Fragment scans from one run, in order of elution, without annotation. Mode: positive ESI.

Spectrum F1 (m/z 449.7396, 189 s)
[(449.744,100%) / (235.108,76%) / (207.113,63%) / (86.095,45%) / (120.082,27%) / (447.214,26%) / (406.219,25%) / (348.199,24%) / (136.072,21%) / (144.083,21%) / (187.071,21%) / (219.115,20%) / (332.196,20%) / (87.101,18%)]

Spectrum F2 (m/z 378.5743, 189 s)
[(120.083,100%) / (86.096,29%) / (159.112,28%) / (219.153,20%) / (121.080,18%) / (235.107,13%) / (247.141,13%) / (93.072,12%) / (345.227,12%) / (187.111,10%) / (236.123,10%) / (165.067,9%) / (188.113,9%) / (129.106,8%)]

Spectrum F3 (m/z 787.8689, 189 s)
[(787.866,100%) / (129.103,32%) / (779.368,25%) / (246.118,24%) / (778.863,24%) / (217.080,23%) / (159.090,21%) / (84.045,19%) / (214.122,19%) / (187.142,17%) / (109.029,17%) / (778.376,17%) / (130.067,16%) / (401.191,16%)]

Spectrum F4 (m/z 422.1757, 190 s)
[(180.102,100%) / (303.169,73%) / (301.161,33%) / (86.096,17%) / (302.167,17%) / (120.082,15%) / (225.017,13%) / (239.119,12%) / (196.129,12%) / (247.144,11%) / (411.240,11%) / (248.056,10%) / (286.104,10%) / (316.664,10%)]

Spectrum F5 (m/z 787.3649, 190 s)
[(787.369,100%) / (228.134,33%) / (159.093,32%) / (216.135,23%) / (489.412,21%) / (244.093,19%) / (285.115,19%) / (778.868,19%) / (216.098,19%) / (334.140,19%) / (489.238,17%) / (551.207,17%) / (562.774,17%) / (179.139,17%)]

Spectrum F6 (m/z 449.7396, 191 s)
[(120.082,100%) / (207.113,77%) / (86.095,48%) / (449.746,46%) / (448.222,29%) / (376.220,25%) / (162.094,25%) / (144.086,23%) / (447.255,21%) / (233.166,20%) / (315.156,20%) / (413.276,20%) / (130.062,20%) / (132.085,19%)]

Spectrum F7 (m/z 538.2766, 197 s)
[(538.277,100%) / (173.092,46%) / (86.097,43%) / (507.492,39%) / (227.172,38%) / (120.082,35%) / (535.771,35%) / (288.203,33%) / (466.270,30%) / (516.310,29%) / (187.085,28%) / (438.732,23%) / (201.093,23%) / (465.942,19%)]

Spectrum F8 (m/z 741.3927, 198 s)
[(741.398,100%) / (557.268,32%) / (555.286,27%) / (187.104,25%) / (256.144,19%) / (739.341,17%) / (371.178,16%) / (236.105,16%) / (212.133,14%) / (353.160,14%) / (213.122,14%) / (737.662,12%) / (598.168,12%) / (284.121,12%)]

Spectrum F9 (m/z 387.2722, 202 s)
[(205.132,100%) / (206.136,19%) / (178.120,10%) / (317.138,3%) / (171.086,2%) / (199.112,2%) / (324.137,2%) / (368.126,2%) / (145.057,2%) / (370.183,2%)]

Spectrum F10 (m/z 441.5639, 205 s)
[(87.055,100%) / (155.081,100%) / (382.685,100%) / (151.108,94%) / (376.728,94%) / (377.043,94%) / (418.213,87%) / (129.098,83%) / (84.045,82%) / (371.191,78%) / (425.168,76%) / (439.195,76%) / (163.087,72%) / (159.071,69%)]

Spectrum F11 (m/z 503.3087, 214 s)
[(503.309,100%) / (120.081,37%) / (235.108,25%) / (446.271,21%) / (345.227,15%) / (316.167,12%) / (447.267,11%) / (386.261,11%) / (334.176,9%) / (217.099,8%) / (207.115,7%) / (86.095,6%) / (300.201,6%) / (229.155,5%)]

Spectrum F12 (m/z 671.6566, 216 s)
[(671.652,100%) / (554.747,13%) / (634.290,12%) / (252.111,12%) / (259.127,12%) / (229.119,11%) / (301.114,10%) / (562.751,10%) / (132.080,10%) / (185.170,10%) / (310.131,10%) / (665.989,10%) / (668.638,9%) / (159.088,9%)]

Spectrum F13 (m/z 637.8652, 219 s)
[(637.867,100%) / (227.171,19%) / (259.085,14%) / (199.183,13%) / (425.311,13%) / (159.088,13%) / (524.769,9%) / (636.255,9%) / (577.427,9%) / (435.211,8%) / (413.133,8%) / (453.174,8%) / (634.811,8%) / (636.333,8%)]

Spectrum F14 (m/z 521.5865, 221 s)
[(521.586,100%) / (516.250,40%) / (510.566,34%) / (88.037,32%) / (424.137,31%) / (159.092,30%) / (86.099,30%) / (256.123,29%) / (228.138,28%) / (120.082,26%) / (147.109,26%) / (519.660,25%) / (483.561,22%) / (175.117,19%)]

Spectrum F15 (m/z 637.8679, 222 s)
[(637.868,100%) / (227.173,20%) / (326.242,16%) / (199.180,16%) / (588.377,12%) / (86.097,10%) / (636.326,9%) / (524.776,7%) / (525.295,7%) / (425.310,6%) / (171.146,5%) / (228.176,5%) / (635.353,4%) / (392.146,4%)]

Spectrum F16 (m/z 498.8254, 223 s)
[(187.144,100%) / (498.829,57%) / (215.135,43%) / (86.095,34%) / (244.164,32%) / (120.084,23%) / (392.760,20%) / (201.125,19%) / (313.179,19%) / (391.746,19%) / (448.810,19%) / (496.242,19%) / (157.134,18%) / (83.087,16%)]

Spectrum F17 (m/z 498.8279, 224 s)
[(498.830,100%) / (187.145,75%) / (215.140,69%) / (86.098,47%) / (244.168,44%) / (313.187,39%) / (391.759,31%) / (462.268,28%) / (147.115,22%) / (242.152,21%) / (188.151,20%) / (417.495,18%) / (461.291,18%) / (355.262,15%)]

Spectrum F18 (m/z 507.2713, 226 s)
[(507.273,100%) / (382.260,29%) / (383.267,14%) / (221.148,11%) / (161.105,8%) / (126.022,8%) / (299.140,7%) / (120.081,7%) / (135.124,7%) / (153.156,6%) / (413.258,6%) / (211.113,6%) / (436.195,6%) / (480.396,6%)]

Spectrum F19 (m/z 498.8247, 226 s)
[(498.830,100%) / (244.165,46%) / (187.146,46%) / (158.093,37%) / (482.269,26%) / (217.134,25%) / (86.093,24%) / (454.204,24%) / (242.147,23%) / (497.273,23%) / (133.095,22%) / (245.168,21%) / (316.245,21%) / (478.285,21%)]

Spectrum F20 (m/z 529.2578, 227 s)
[(529.254,100%) / (148.002,18%) / (470.187,17%) / (400.197,11%) / (461.187,11%) / (460.249,11%) / (311.217,10%) / (472.710,10%) / (251.149,10%) / (147.112,9%) / (86.096,9%) / (460.872,9%) / (203.143,8%) / (181.113,8%)]

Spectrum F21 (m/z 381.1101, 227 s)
[(299.139,100%) / (300.140,37%) / (379.285,15%) / (233.099,12%) / (271.145,11%) / (283.151,11%) / (196.110,11%) / (241.911,10%) / (256.115,10%) / (314.202,9%) / (377.187,9%) / (183.119,9%) / (243.979,9%) / (212.085,9%)]

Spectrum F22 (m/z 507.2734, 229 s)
[(507.274,100%) / (328.157,15%) / (382.261,13%) / (487.257,11%) / (203.142,10%) / (307.698,10%) / (199.177,9%) / (448.717,9%) / (136.074,8%) / (209.049,8%) / (381.287,8%) / (473.703,8%) / (132.099,8%) / (242.863,8%)]

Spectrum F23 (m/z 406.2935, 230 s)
[(406.293,100%) / (240.102,21%) / (353.244,19%) / (395.714,15%) / (395.178,14%) / (213.165,13%) / (350.146,13%) / (290.706,13%) / (387.196,13%) / (337.194,12%) / (144.064,12%) / (179.114,12%) / (377.100,12%) / (84.079,11%)]

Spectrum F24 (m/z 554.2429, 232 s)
[(554.246,100%) / (500.214,24%) / (536.237,21%) / (531.504,21%) / (215.138,20%) / (86.097,19%) / (552.299,16%) / (173.123,15%) / (546.231,14%) / (235.990,12%) / (356.136,12%) / (472.231,12%) / (537.232,12%) / (183.158,11%)]

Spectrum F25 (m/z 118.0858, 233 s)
[(118.087,100%) / (117.071,8%) / (117.948,7%) / (118.066,4%)]

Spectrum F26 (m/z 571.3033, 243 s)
[(571.307,100%) / (569.290,65%) / (130.049,17%) / (120.076,11%) / (342.239,10%) / (568.788,10%) / (567.834,9%) / (552.191,9%) / (553.208,8%) / (203.107,8%) / (187.158,8%) / (184.071,7%) / (396.185,7%) / (568.289,7%)]

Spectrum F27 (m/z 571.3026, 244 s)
[(571.308,100%) / (569.285,34%) / (473.260,22%) / (86.097,21%) / (130.051,17%) / (472.896,17%) / (258.147,16%) / (431.174,16%) / (449.151,15%) / (568.139,15%) / (162.019,15%) / (196.881,15%) / (136.079,15%) / (347.122,13%)]

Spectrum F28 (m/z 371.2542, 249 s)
[(353.251,100%) / (369.243,34%) / (236.079,28%) / (354.252,26%) / (293.134,26%) / (253.197,24%) / (335.226,24%) / (353.207,22%) / (225.163,21%) / (293.190,21%) / (286.272,20%) / (145.099,19%) / (95.085,18%) / (311.215,18%)]

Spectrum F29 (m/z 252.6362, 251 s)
[(250.133,100%) / (241.127,72%) / (223.120,34%) / (232.121,25%) / (177.101,25%) / (227.133,22%) / (249.126,21%) / (214.105,19%) / (171.120,16%) / (145.103,12%) / (225.112,11%) / (159.009,11%) / (204.111,11%) / (226.123,11%)]

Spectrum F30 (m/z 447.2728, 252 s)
[(447.268,100%) / (133.085,19%) / (89.061,18%) / (177.114,12%) / (102.072,7%) / (221.153,7%) / (177.081,5%) / (429.209,5%) / (431.311,5%) / (432.315,5%) / (287.097,5%) / (199.125,5%) / (303.673,5%) / (358.232,5%)]

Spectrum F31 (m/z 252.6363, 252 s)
[(250.134,100%) / (241.125,38%) / (214.111,24%) / (219.214,12%) / (178.077,10%) / (119.055,10%) / (223.116,9%) / (181.048,9%) / (224.115,8%) / (232.071,8%) / (108.082,7%) / (122.019,7%) / (185.929,7%) / (191.102,7%)]

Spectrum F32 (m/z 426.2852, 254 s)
[(426.286,100%) / (297.137,34%) / (424.176,17%) / (321.192,15%) / (424.262,15%) / (276.080,14%) / (228.126,14%) / (388.227,13%) / (119.088,13%) / (302.174,12%) / (117.094,12%) / (167.998,12%) / (105.003,11%) / (242.143,11%)]

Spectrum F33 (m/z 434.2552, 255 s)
[(432.237,100%) / (416.249,43%) / (398.233,27%) / (416.217,16%) / (432.176,15%) / (277.222,13%) / (280.034,13%) / (241.197,12%) / (322.194,12%) / (238.085,12%) / (249.185,12%) / (175.096,12%) / (335.183,12%) / (152.995,10%)]

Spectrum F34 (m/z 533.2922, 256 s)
[(533.292,100%) / (408.273,19%) / (126.024,9%) / (335.235,6%) / (393.222,5%) / (442.986,5%) / (498.268,5%) / (333.181,5%) / (338.257,5%) / (531.233,5%) / (200.124,5%) / (267.164,5%) / (530.714,5%) / (119.082,5%)]

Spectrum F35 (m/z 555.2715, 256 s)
[(555.274,100%) / (496.198,23%) / (394.164,21%) / (412.177,19%) / (86.091,16%) / (401.288,15%) / (226.168,14%) / (524.277,14%) / (148.006,14%) / (404.174,13%) / (326.206,13%) / (102.053,12%) / (116.063,12%) / (242.089,12%)]

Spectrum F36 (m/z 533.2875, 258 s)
[(533.291,100%) / (408.274,32%) / (319.241,16%) / (483.353,15%) / (519.372,13%) / (511.275,11%) / (501.517,11%) / (229.155,10%) / (130.048,10%) / (162.140,9%) / (411.264,9%) / (278.057,9%) / (135.085,8%) / (494.217,8%)]

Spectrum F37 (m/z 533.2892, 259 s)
[(533.285,100%) / (501.375,27%) / (511.281,21%) / (513.255,19%) / (518.955,19%) / (124.042,19%) / (159.118,16%) / (502.370,16%) / (144.103,15%) / (133.077,14%) / (477.196,14%) / (531.191,13%) / (531.463,13%) / (132.082,12%)]

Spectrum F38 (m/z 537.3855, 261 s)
[(537.393,100%) / (535.297,24%) / (501.368,22%) / (507.506,18%) / (519.378,17%) / (187.146,15%) / (501.264,14%) / (249.053,13%) / (502.321,13%) / (533.926,13%) / (202.068,13%) / (516.430,13%) / (286.069,12%) / (123.071,12%)]

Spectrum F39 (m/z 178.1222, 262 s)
[(178.123,100%) / (149.015,32%)]

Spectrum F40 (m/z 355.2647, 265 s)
[(355.267,100%) / (263.241,24%) / (247.241,17%) / (283.049,17%) / (200.073,17%) / (213.164,16%) / (123.118,15%) / (130.053,15%) / (339.288,15%) / (225.165,14%) / (326.148,14%) / (210.135,13%) / (312.881,13%) / (353.240,13%)]

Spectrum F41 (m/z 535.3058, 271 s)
[(535.307,100%) / (410.286,29%) / (148.005,17%) / (197.133,16%) / (533.217,14%) / (126.022,13%) / (249.184,12%) / (532.301,12%) / (142.939,12%) / (413.260,12%) / (337.247,12%) / (177.113,11%) / (243.162,10%) / (502.260,9%)]

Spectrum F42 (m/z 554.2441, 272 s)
[(554.243,100%) / (165.127,9%) / (519.227,9%) / (251.134,8%) / (541.027,8%) / (86.098,8%) / (148.004,8%) / (548.748,7%) / (537.251,7%) / (544.663,7%) / (254.203,7%) / (518.216,7%) / (116.070,6%) / (536.221,6%)]

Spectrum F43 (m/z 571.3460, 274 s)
[(373.274,100%) / (391.284,85%) / (355.265,56%) / (86.096,34%) / (356.269,29%) / (199.181,27%) / (227.172,24%) / (563.230,21%) / (389.264,21%) / (392.285,19%) / (487.709,19%) / (159.119,16%) / (343.844,15%) / (571.347,15%)]

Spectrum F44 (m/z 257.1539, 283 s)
[(257.154,100%) / (162.106,59%) / (95.085,50%) / (107.052,50%) / (198.078,50%) / (107.087,43%) / (105.068,40%) / (169.117,38%) / (129.084,37%) / (119.090,31%) / (207.116,30%) / (135.119,30%) / (121.064,29%) / (148.089,29%)]

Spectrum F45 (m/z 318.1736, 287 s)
[(318.174,100%) / (259.155,33%) / (212.154,28%) / (183.113,22%) / (154.156,21%) / (314.103,20%) / (301.150,19%) / (270.148,18%) / (316.156,18%) / (160.071,17%) / (239.034,16%) / (310.139,16%) / (296.148,14%) / (294.210,13%)]

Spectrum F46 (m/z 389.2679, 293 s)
[(389.272,100%) / (353.248,69%) / (387.194,63%) / (208.168,61%) / (369.187,50%) / (371.260,41%) / (294.150,41%) / (266.158,28%) / (259.171,21%) / (225.131,20%) / (372.259,18%) / (159.116,17%) / (355.260,16%) / (373.271,15%)]

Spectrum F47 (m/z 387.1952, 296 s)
[(294.155,100%) / (387.197,70%) / (353.248,64%) / (371.256,41%) / (145.064,32%) / (208.172,28%) / (355.267,27%) / (337.217,26%) / (225.131,25%) / (385.287,25%) / (351.167,24%) / (296.142,23%) / (141.132,19%) / (137.143,17%)]

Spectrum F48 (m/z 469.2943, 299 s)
[(465.250,100%) / (447.241,75%) / (429.232,72%) / (355.265,57%) / (419.265,48%) / (410.262,47%) / (428.269,41%) / (457.787,39%) / (428.772,37%) / (419.763,37%) / (411.222,34%) / (410.760,29%) / (81.071,24%) / (159.120,23%)]

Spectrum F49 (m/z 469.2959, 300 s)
[(447.244,100%) / (465.249,75%) / (429.229,56%) / (410.255,49%) / (355.265,48%) / (419.264,48%) / (457.785,44%) / (411.223,43%) / (428.768,32%) / (448.782,31%) / (458.295,30%) / (373.269,29%) / (428.266,28%) / (81.068,24%)]

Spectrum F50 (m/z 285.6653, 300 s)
[(224.126,100%) / (260.146,96%) / (251.143,78%) / (272.154,77%) / (215.120,59%) / (206.113,51%) / (233.135,49%) / (242.133,46%) / (200.113,33%) / (245.140,31%) / (263.152,28%) / (85.062,21%) / (155.076,17%) / (191.108,16%)]

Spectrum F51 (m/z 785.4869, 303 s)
[(355.263,100%) / (373.272,58%) / (359.187,46%) / (277.216,39%) / (377.200,31%) / (374.279,22%) / (337.253,21%) / (360.187,19%) / (356.270,16%) / (295.224,12%) / (179.145,11%) / (193.121,10%) / (391.286,9%) / (378.201,9%)]

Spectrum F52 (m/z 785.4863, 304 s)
[(373.271,100%) / (355.262,86%) / (359.188,52%) / (377.203,29%) / (391.285,21%) / (277.217,20%) / (374.272,20%) / (356.265,17%) / (295.231,12%) / (149.132,10%) / (392.295,9%) / (337.249,7%) / (177.129,6%) / (133.099,6%)]

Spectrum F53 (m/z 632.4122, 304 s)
[(632.413,100%) / (373.275,93%) / (355.262,78%) / (465.256,57%) / (429.235,51%) / (447.239,50%) / (374.270,47%) / (445.231,42%) / (481.249,36%) / (161.134,35%) / (163.148,26%) / (173.131,26%) / (245.158,26%) / (259.169,21%)]

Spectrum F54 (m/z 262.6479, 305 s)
[(241.127,100%) / (250.132,45%) / (223.118,26%) / (232.122,20%) / (233.130,14%) / (259.141,11%) / (200.103,11%) / (169.093,10%) / (93.068,10%) / (214.110,9%) / (173.131,8%) / (217.075,7%) / (175.030,7%) / (234.111,6%)]

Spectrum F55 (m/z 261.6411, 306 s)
[(250.130,100%) / (241.130,78%) / (232.122,72%) / (223.116,46%) / (241.081,16%) / (205.110,16%) / (214.115,14%) / (210.124,10%) / (232.281,9%) / (184.093,9%) / (245.804,9%) / (180.079,8%) / (207.171,8%) / (194.116,8%)]

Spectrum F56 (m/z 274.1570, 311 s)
[(233.130,100%) / (224.122,98%) / (272.156,54%) / (260.147,47%) / (263.146,41%) / (251.141,32%) / (253.018,30%) / (95.090,25%) / (184.096,20%) / (215.123,19%) / (262.800,19%) / (188.107,18%) / (254.154,18%) / (128.061,18%)]

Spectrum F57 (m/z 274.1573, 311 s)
[(224.127,100%) / (272.156,52%) / (233.129,41%) / (263.150,29%) / (206.115,22%) / (200.110,17%) / (251.144,17%) / (159.120,17%) / (215.123,16%) / (245.988,14%) / (205.202,13%) / (254.158,13%) / (219.123,12%) / (110.072,12%)]

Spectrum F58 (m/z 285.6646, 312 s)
[(224.125,100%) / (233.130,84%) / (263.151,61%) / (272.157,58%) / (215.120,47%) / (242.135,31%) / (206.113,23%) / (274.158,15%) / (225.128,11%) / (260.143,11%) / (254.141,10%) / (196.092,10%) / (251.142,8%) / (262.856,8%)]

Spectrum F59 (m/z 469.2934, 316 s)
[(446.279,100%) / (446.783,53%) / (447.239,49%) / (437.275,34%) / (429.231,22%) / (431.274,18%) / (437.775,18%) / (448.249,17%) / (355.264,15%) / (448.783,13%) / (457.790,12%) / (465.249,9%) / (419.270,7%) / (446.220,6%)]

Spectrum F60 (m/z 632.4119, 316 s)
[(632.413,100%) / (447.240,36%) / (429.230,26%) / (355.262,17%) / (373.273,10%) / (614.388,8%) / (448.242,7%) / (622.399,6%) / (374.275,6%) / (411.223,6%) / (624.409,6%) / (356.266,5%) / (195.144,5%) / (445.224,5%)]

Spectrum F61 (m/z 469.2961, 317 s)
[(446.279,100%) / (447.242,88%) / (446.780,55%) / (437.271,39%) / (429.233,30%) / (355.263,29%) / (437.779,24%) / (457.789,21%) / (448.783,18%) / (411.221,16%) / (448.240,15%) / (431.279,13%) / (419.259,11%) / (430.227,11%)]

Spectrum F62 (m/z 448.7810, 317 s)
[(446.281,100%) / (447.242,57%) / (446.782,33%) / (437.271,32%) / (437.779,30%) / (436.266,21%) / (429.232,20%) / (411.218,18%) / (410.253,17%) / (419.272,16%) / (445.225,15%) / (247.168,10%) / (445.776,9%) / (430.230,9%)]

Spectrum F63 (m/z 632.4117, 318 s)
[(632.412,100%) / (447.239,25%) / (373.277,20%) / (355.270,20%) / (448.251,17%) / (429.232,14%) / (445.221,14%) / (411.221,13%) / (622.389,12%) / (483.263,11%) / (401.759,11%) / (621.663,10%) / (465.258,10%) / (430.239,10%)]

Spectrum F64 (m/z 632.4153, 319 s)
[(632.412,100%) / (447.240,49%) / (355.263,26%) / (411.222,16%) / (430.229,15%) / (175.111,14%) / (201.164,14%) / (429.233,14%) / (448.255,12%) / (605.408,11%) / (319.233,10%) / (425.223,10%) / (155.142,10%) / (347.160,10%)]

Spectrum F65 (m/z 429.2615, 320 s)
[(429.263,100%) / (85.027,6%) / (165.126,6%) / (296.177,5%) / (203.180,4%) / (399.229,4%) / (131.059,4%) / (258.204,3%) / (156.908,3%) / (422.666,3%) / (101.059,3%) / (199.067,3%) / (412.280,3%) / (252.182,3%)]

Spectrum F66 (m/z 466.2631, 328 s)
[(466.263,100%) / (119.084,20%) / (429.248,20%) / (184.841,20%) / (464.244,20%) / (128.059,17%) / (322.221,17%) / (389.272,17%) / (448.254,16%) / (427.152,16%) / (317.214,16%) / (445.222,16%) / (428.245,15%) / (239.907,15%)]

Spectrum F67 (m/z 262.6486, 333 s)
[(224.121,100%) / (233.130,99%) / (242.131,78%) / (215.120,62%) / (147.113,21%) / (145.099,20%) / (225.165,19%) / (241.129,19%) / (195.116,19%) / (213.163,17%) / (160.063,16%) / (185.043,16%) / (168.044,16%) / (211.065,15%)]

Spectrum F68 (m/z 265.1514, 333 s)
[(224.125,100%) / (242.134,77%) / (233.132,46%) / (254.148,21%) / (251.144,20%) / (169.069,18%) / (215.123,11%) / (263.150,11%) / (206.115,10%) / (191.103,9%) / (159.116,8%) / (203.099,7%) / (170.075,7%) / (175.026,7%)]

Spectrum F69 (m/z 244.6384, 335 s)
[(242.136,100%) / (233.129,69%) / (224.126,66%) / (206.115,15%) / (107.084,9%) / (81.069,8%) / (215.116,6%) / (170.081,6%) / (183.085,5%) / (196.093,5%) / (203.103,5%) / (157.071,5%) / (213.162,4%) / (119.083,4%)]

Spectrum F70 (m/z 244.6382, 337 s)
[(242.137,100%) / (224.124,92%) / (233.129,87%) / (215.121,19%) / (206.115,13%) / (243.137,10%) / (177.087,9%) / (170.075,8%) / (217.074,8%) / (190.094,8%) / (221.085,7%) / (169.065,7%) / (233.094,7%) / (203.062,6%)]

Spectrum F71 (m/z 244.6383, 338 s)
[(242.135,100%) / (233.131,95%) / (224.125,70%) / (170.077,23%) / (215.120,20%) / (243.137,10%) / (196.092,10%) / (234.135,9%) / (81.071,8%) / (183.117,8%) / (107.086,7%) / (177.089,6%) / (206.115,6%) / (130.076,5%)]

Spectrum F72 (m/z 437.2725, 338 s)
[(355.265,100%) / (356.266,32%) / (427.189,21%) / (374.290,17%) / (409.180,16%) / (197.137,11%) / (305.099,11%) / (412.269,11%) / (357.242,10%) / (391.222,10%) / (211.153,10%) / (435.221,9%) / (273.197,9%) / (410.179,9%)]

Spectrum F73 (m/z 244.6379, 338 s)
[(242.135,100%) / (233.131,64%) / (224.127,27%) / (215.119,6%) / (243.138,6%) / (206.113,5%) / (170.078,3%) / (233.215,2%) / (233.042,2%) / (225.129,2%) / (172.123,2%)]

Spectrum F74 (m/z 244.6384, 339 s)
[(242.136,100%) / (233.131,55%) / (224.125,28%) / (215.119,6%) / (107.086,4%) / (147.119,3%) / (243.131,2%) / (234.136,2%) / (184.093,2%) / (206.109,2%)]

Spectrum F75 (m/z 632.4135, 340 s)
[(355.263,100%) / (632.408,42%) / (465.250,31%) / (356.267,28%) / (447.242,19%) / (623.403,19%) / (373.271,15%) / (429.229,13%) / (273.183,11%) / (448.244,11%) / (466.258,10%) / (437.273,10%) / (211.147,8%) / (467.258,8%)]

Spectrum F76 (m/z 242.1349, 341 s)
[(233.131,100%) / (242.138,40%) / (224.128,35%) / (215.126,20%) / (159.112,18%) / (174.080,13%) / (202.091,12%) / (170.082,12%) / (165.067,11%) / (131.084,11%) / (178.083,11%) / (206.111,10%) / (224.100,10%) / (203.106,9%)]

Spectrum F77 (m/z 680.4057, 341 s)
[(632.411,100%) / (632.907,72%) / (355.265,61%) / (465.245,27%) / (356.269,22%) / (373.270,19%) / (447.238,14%) / (466.256,14%) / (633.416,12%) / (448.249,8%) / (374.274,8%) / (623.397,7%) / (624.914,7%) / (215.179,7%)]

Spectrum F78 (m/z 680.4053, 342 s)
[(355.260,100%) / (632.411,64%) / (465.251,44%) / (632.919,33%) / (447.247,22%) / (448.251,20%) / (373.277,18%) / (411.220,18%) / (633.941,17%) / (633.432,13%) / (466.251,12%) / (429.249,11%) / (335.193,11%) / (356.276,11%)]

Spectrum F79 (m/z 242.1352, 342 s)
[(233.131,100%) / (242.135,41%) / (224.122,30%) / (219.964,11%) / (215.121,10%) / (172.982,10%) / (240.141,10%) / (181.098,9%) / (195.112,9%) / (225.182,9%) / (107.089,9%) / (119.090,8%) / (203.101,7%) / (211.044,7%)]

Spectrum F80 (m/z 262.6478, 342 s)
[(242.135,100%) / (233.133,53%) / (224.126,27%) / (123.118,15%) / (206.120,12%) / (222.959,11%) / (236.134,11%) / (190.097,11%) / (185.084,10%) / (165.099,10%) / (168.042,10%) / (171.104,9%) / (239.106,9%) / (244.864,9%)]

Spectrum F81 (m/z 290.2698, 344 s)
[(290.271,100%) / (242.134,50%) / (279.155,33%) / (233.131,28%) / (224.120,24%) / (170.078,23%) / (242.250,16%) / (254.203,16%) / (272.120,15%) / (187.085,14%) / (193.081,12%) / (148.117,12%) / (229.136,12%) / (251.094,11%)]

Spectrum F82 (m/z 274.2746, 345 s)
[(274.276,100%) / (191.070,9%) / (254.151,7%) / (254.245,7%) / (248.051,5%) / (185.068,5%) / (255.252,5%) / (256.271,5%) / (221.017,5%) / (95.082,5%) / (233.080,5%) / (269.188,4%) / (107.076,4%) / (212.238,4%)]

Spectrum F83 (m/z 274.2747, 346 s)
[(274.275,100%) / (243.144,10%) / (111.082,10%) / (93.028,8%) / (230.097,8%) / (88.074,7%) / (228.929,7%) / (256.222,7%) / (262.158,7%) / (216.129,6%) / (189.864,6%) / (152.966,6%) / (190.970,5%) / (224.042,5%)]

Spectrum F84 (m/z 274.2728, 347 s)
[(274.269,100%) / (256.260,13%) / (106.088,11%) / (243.128,11%) / (233.135,10%) / (141.046,10%) / (221.951,10%) / (224.801,10%) / (81.077,8%) / (256.176,7%) / (268.951,7%) / (79.054,7%) / (167.001,7%) / (181.056,6%)]

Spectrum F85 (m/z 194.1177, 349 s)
[(194.115,100%) / (135.032,13%) / (163.148,7%) / (173.088,7%) / (90.974,5%) / (185.047,4%)]

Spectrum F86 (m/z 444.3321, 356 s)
[(444.335,100%) / (95.083,22%) / (227.198,18%) / (164.037,17%) / (442.319,17%) / (413.932,16%) / (241.155,16%) / (343.114,15%) / (395.247,13%) / (408.251,13%) / (145.107,12%) / (85.033,12%) / (291.159,12%) / (339.231,12%)]

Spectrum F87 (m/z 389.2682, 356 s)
[(353.248,100%) / (199.150,91%) / (371.250,76%) / (325.253,70%) / (99.041,65%) / (211.117,65%) / (126.020,63%) / (239.144,63%) / (169.983,61%) / (178.136,61%) / (79.054,59%) / (135.039,59%) / (335.213,59%) / (182.105,57%)]

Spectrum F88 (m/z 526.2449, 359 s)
[(197.079,100%) / (198.091,34%) / (526.249,34%) / (355.138,28%) / (126.019,27%) / (188.086,24%) / (207.109,23%) / (378.230,23%) / (355.218,22%) / (209.122,21%) / (401.217,19%) / (411.768,19%) / (222.141,19%) / (262.114,19%)]

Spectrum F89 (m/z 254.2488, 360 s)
[(254.250,100%) / (224.248,12%) / (244.099,12%) / (120.998,12%) / (154.019,9%) / (203.060,7%) / (224.124,7%) / (231.177,7%) / (235.044,7%) / (251.982,5%) / (225.236,5%)]

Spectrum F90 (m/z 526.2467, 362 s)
[(197.082,100%) / (478.117,22%) / (233.069,18%) / (237.109,18%) / (508.237,17%) / (198.082,16%) / (526.251,15%) / (263.137,14%) / (468.965,13%) / (281.118,13%) / (171.120,12%) / (285.159,12%) / (470.921,12%) / (443.243,12%)]

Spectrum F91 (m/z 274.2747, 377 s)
[(274.275,100%) / (256.264,43%) / (197.115,17%) / (262.152,12%) / (205.027,11%) / (248.965,11%) / (230.135,9%) / (179.182,9%) / (243.001,9%) / (262.967,8%) / (236.123,7%) / (121.103,7%) / (250.936,7%) / (184.124,6%)]

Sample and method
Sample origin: Mus musculus
Instrument: maXis
Preparation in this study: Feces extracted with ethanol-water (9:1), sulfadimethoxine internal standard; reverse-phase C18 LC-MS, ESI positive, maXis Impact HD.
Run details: time: 11 months; health: HCC; antibiotics: none; method: reverse phase C18, ESI positive, maXis Impact HD; strain: C57Bl/6; extract: ethanol-water (9:1); material: feces; treatment: high-fat diet
Data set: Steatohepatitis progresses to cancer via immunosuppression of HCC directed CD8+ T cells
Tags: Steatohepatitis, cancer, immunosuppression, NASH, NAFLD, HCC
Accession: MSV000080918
